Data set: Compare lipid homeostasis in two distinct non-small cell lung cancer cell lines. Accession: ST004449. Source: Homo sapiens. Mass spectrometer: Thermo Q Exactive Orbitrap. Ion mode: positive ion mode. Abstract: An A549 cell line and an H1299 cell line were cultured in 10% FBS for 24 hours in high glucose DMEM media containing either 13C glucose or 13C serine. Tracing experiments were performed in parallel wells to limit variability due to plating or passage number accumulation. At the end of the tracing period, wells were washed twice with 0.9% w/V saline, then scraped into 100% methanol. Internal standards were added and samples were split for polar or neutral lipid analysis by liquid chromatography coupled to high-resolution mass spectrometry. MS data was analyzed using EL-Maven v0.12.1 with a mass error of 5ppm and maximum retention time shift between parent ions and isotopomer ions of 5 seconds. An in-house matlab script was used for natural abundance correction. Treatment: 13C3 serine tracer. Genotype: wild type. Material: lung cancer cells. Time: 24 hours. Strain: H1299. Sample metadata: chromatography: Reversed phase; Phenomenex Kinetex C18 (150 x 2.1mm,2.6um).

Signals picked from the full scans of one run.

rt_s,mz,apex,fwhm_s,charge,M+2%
992,556.5300,9.7e5,6,1,-
993,676.6603,7.1e5,7,-,-
993,660.6560,6.7e5,7,1,11
993,677.6636,6.3e5,6,-,-
993,923.7302,6.0e5,11,1,-
993,698.6421,1.7e5,6,-,-
993,605.5482,1.4e6,6,1,9
993,656.5826,1.2e6,11,1,-
993,678.6669,9.0e5,7,1,9
993,658.6496,6.7e5,6,-,-
993,843.7315,6.3e5,10,1,46
993,1373.9500,5.7e5,11,1,-
993,659.6531,5.2e5,7,-,-
993,949.9216,3.3e5,48,1,-
993,700.6492,2.6e5,5,1,-
993,953.9351,1.7e5,45,-,-
994,881.7479,4.8e5,30,1,-
994,852.6461,4.4e5,7,1,-
994,699.6484,2.1e5,9,-,-
995,856.7162,1.1e6,12,1,-
995,854.6525,3.8e5,8,1,-
997,641.5869,1.6e5,6,1,-
997,681.5793,3.3e5,6,1,-
998,659.5976,1.3e6,6,1,8
998,932.8649,1.2e6,57,1,-
998,935.8749,4.5e5,51,-,-
998,862.8231,4.3e5,48,1,-
998,676.6244,3.9e5,6,1,-
998,945.9085,3.4e5,46,1,98
998,895.7159,3.3e5,24,-,-
998,950.8089,2.5e5,25,-,-
998,941.8946,2.3e5,44,-,-
998,878.6978,1.6e5,10,-,-
998,877.7958,1.0e6,31,-,-
998,718.6347,6.3e5,9,1,13
998,937.8818,4.7e5,42,1,68
998,884.7553,2.1e5,15,-,-
998,904.7166,1.7e5,10,-,-
998,858.7213,1.7e5,9,-,-
999,847.6990,9.7e5,10,1,6
999,858.6867,6.4e5,8,1,15
999,856.6810,5.3e5,7,1,-
999,943.9021,2.4e5,52,-,-
999,723.5901,1.6e5,9,1,-
1000,878.7987,1.8e5,28,-,-
1001,647.5587,6.6e5,7,1,10
1002,609.5824,8.3e5,9,1,11
1002,591.5713,5.9e5,10,1,9
1002,868.6785,2.0e5,10,-,-
1002,948.8023,1.0e6,27,1,-
1002,892.7970,7.5e5,12,1,-
1002,934.8716,4.5e5,45,-,-
1002,1001.8072,3.4e5,14,1,17
1002,631.5639,2.5e5,9,1,-
1002,796.6668,2.4e5,8,1,-
1002,903.7414,1.9e5,25,-,-
1002,800.6894,1.6e5,9,1,-
1004,920.3122,3.6e5,6,1,-
1004,1422.9511,5.5e5,9,1,30
1004,1000.8031,4.5e5,13,-,-
1004,573.4879,4.5e5,9,1,-
1004,1417.9966,3.5e5,10,1,17
1004,634.6511,2.2e5,7,1,-
1006,583.5662,1.5e6,7,-,-
1006,1399.9662,9.8e5,9,-,-
1006,600.5928,9.4e5,6,1,8
1006,605.5484,6.7e5,7,1,-
1006,1401.9729,3.9e5,9,1,-
1006,1444.9332,1.6e5,10,-,-
1006,647.4591,1.3e6,6,1,9
1006,1421.9477,6.4e5,9,-,-
1006,880.7161,4.4e5,8,-,-
1007,780.7080,2.5e5,12,1,-
1008,668.6189,1.4e6,8,1,11
1008,1400.9696,8.4e5,9,-,-
1008,1443.9304,1.8e5,10,-,-
1008,895.6961,4.4e5,16,-,-
1008,673.5743,3.9e5,7,1,-
1008,634.5852,3.5e5,8,1,-
1008,1416.9928,3.3e5,10,-,-
1008,881.7192,2.6e5,9,1,-
1009,704.6917,1.8e5,10,1,-
1009,906.7317,2.5e5,14,1,26
1010,633.5819,7.5e5,8,-,-
1010,744.6504,2.7e5,10,1,-
1010,894.6929,7.0e5,17,-,-
1010,676.6241,5.4e5,7,1,13
1010,768.7079,3.7e5,20,-,-
1010,875.7217,2.6e5,14,-,-
1010,897.7597,2.2e5,15,-,-
1011,653.6640,4.2e5,7,-,-
1012,654.6672,6.5e5,6,1,9
1012,652.6610,4.8e5,7,-,-
1012,769.7112,2.1e5,20,1,-
1012,998.7589,1.7e5,11,1,-
1012,880.6807,1.9e5,8,1,92
1013,896.7555,2.7e5,16,-,-
1014,696.6866,4.1e5,9,1,16
1014,752.7283,1.8e5,34,-,-
1014,978.6674,1.5e5,9,1,38
1015,920.7086,1.2e6,11,1,-
1015,626.6082,3.2e5,9,1,-
1017,1471.9607,2.0e5,11,1,-
1018,946.7265,5.7e5,10,-,-
1019,844.7154,1.9e5,15,-,-
1020,925.8055,1.3e6,22,-,-
1020,1449.9750,3.8e5,12,1,-
1020,947.7299,3.3e5,11,-,-
1020,664.6602,3.1e5,7,-,-
1020,682.5981,2.5e5,9,1,-
1020,573.4877,5.0e5,9,-,-
1020,699.5898,2.7e5,8,1,-
1020,648.6564,2.1e5,6,1,-
1020,1469.9448,2.0e5,10,-,-
1020,647.6530,1.9e5,6,-,-
1020,929.7578,1.9e5,23,-,-
1020,635.5977,1.9e5,15,1,-
1021,694.6346,1.2e6,8,1,12
1021,659.5974,4.7e5,8,1,-
1021,1427.9879,4.5e5,9,1,-
1021,646.6497,2.6e5,7,-,-
1021,666.6669,2.4e5,6,-,-
1021,972.7423,2.3e5,9,1,-
1021,665.6637,2.0e5,7,-,-
1022,574.4911,1.8e5,11,-,-
1022,1470.9484,1.7e5,9,-,-
1022,863.7349,2.0e5,13,1,-
1023,1425.9812,1.0e6,10,1,-
1023,1443.0079,4.2e5,9,1,39
1023,702.6399,2.0e5,8,1,-
1023,975.7614,6.4e5,16,1,-
1023,1447.9631,6.3e5,9,1,-
1023,685.6131,4.2e5,7,1,-
1023,599.5034,3.2e5,9,-,-
1023,1008.8963,2.9e5,50,-,-
1024,1055.2989,1.0e6,6,1,-
1025,1054.2981,9.9e5,6,-,-
1026,840.7967,1.2e6,15,-,-
1026,974.7581,1.1e6,15,-,-
1026,844.8111,1.1e6,17,1,-
1026,1154.8574,6.0e5,244,-,-
1026,1078.8365,4.6e5,283,-,-
1026,568.5348,3.7e5,14,-,-
1026,862.7314,3.2e5,17,-,-
1026,944.7084,2.7e5,8,-,-
1026,806.7238,2.3e5,22,-,-
1026,1009.8998,2.2e5,41,-,-
1027,1136.8309,2.0e5,241,-,-
1027,871.8121,1.7e5,12,-,-
1029,1213.8970,4.2e5,288,1,-
1029,1222.9338,3.0e5,241,-,-
1029,1062.8121,1.6e5,234,1,55
1030,948.7425,7.5e5,14,-,-
1030,549.4879,1.8e5,18,-,-
1032,949.7459,4.2e5,15,1,-
1032,1398.9515,1.8e5,10,1,-
1032,1375.9660,2.8e5,11,1,-
1032,918.8140,2.3e5,13,1,31
1033,730.6493,4.4e5,17,1,-
1033,1413.9815,1.8e5,11,1,-
1035,1397.9477,1.8e5,12,-,-
1035,1476.9989,1.7e5,10,1,-
1035,860.7115,1.5e5,12,-,-
1036,647.5740,7.8e5,16,-,-
1036,924.7416,4.5e5,25,-,-
1037,1475.9923,2.3e5,13,-,-
1037,702.6397,2.0e5,7,1,-
1037,892.8336,1.9e5,41,-,-
1037,841.7274,3.8e5,18,1,22
1038,648.5773,3.4e5,16,-,-
1038,599.5037,3.1e5,9,1,-
1038,925.7465,2.8e5,27,-,-
1038,884.7561,1.5e5,17,-,-
1038,1451.9974,5.0e5,10,1,44
1038,1473.9791,3.2e5,12,1,-
1038,1024.7744,2.6e5,10,1,27
1038,720.6504,2.0e5,18,-,-
1039,1469.0241,2.2e5,12,1,-
1041,1000.7739,2.9e5,13,1,-
1041,856.7164,2.0e5,14,1,-
1041,1001.8073,1.8e5,13,1,-
1041,807.8392,1.6e5,11,1,-
1041,803.8256,1.6e5,11,1,-
1042,773.6633,1.8e5,12,-,-
1043,575.5037,1.3e6,12,1,8
1043,962.9125,2.1e5,57,-,-
1043,1419.0084,4.0e5,13,1,41
1043,1000.8035,2.5e5,13,-,-
1045,1401.9822,1.1e6,13,1,39
1045,1423.9638,6.9e5,13,1,-
1045,886.7267,4.5e5,18,1,-
1045,718.6502,3.4e5,16,1,-
1045,775.7162,3.0e5,28,-,-
1045,740.7131,2.6e5,8,-,-
1045,984.8965,1.8e5,121,-,-
1045,1445.9457,1.8e5,14,1,-
1047,912.8394,2.5e5,30,-,-
1047,710.7026,2.2e5,9,1,-
1048,912.7430,4.1e5,13,-,-
1050,832.7167,9.9e5,12,1,15
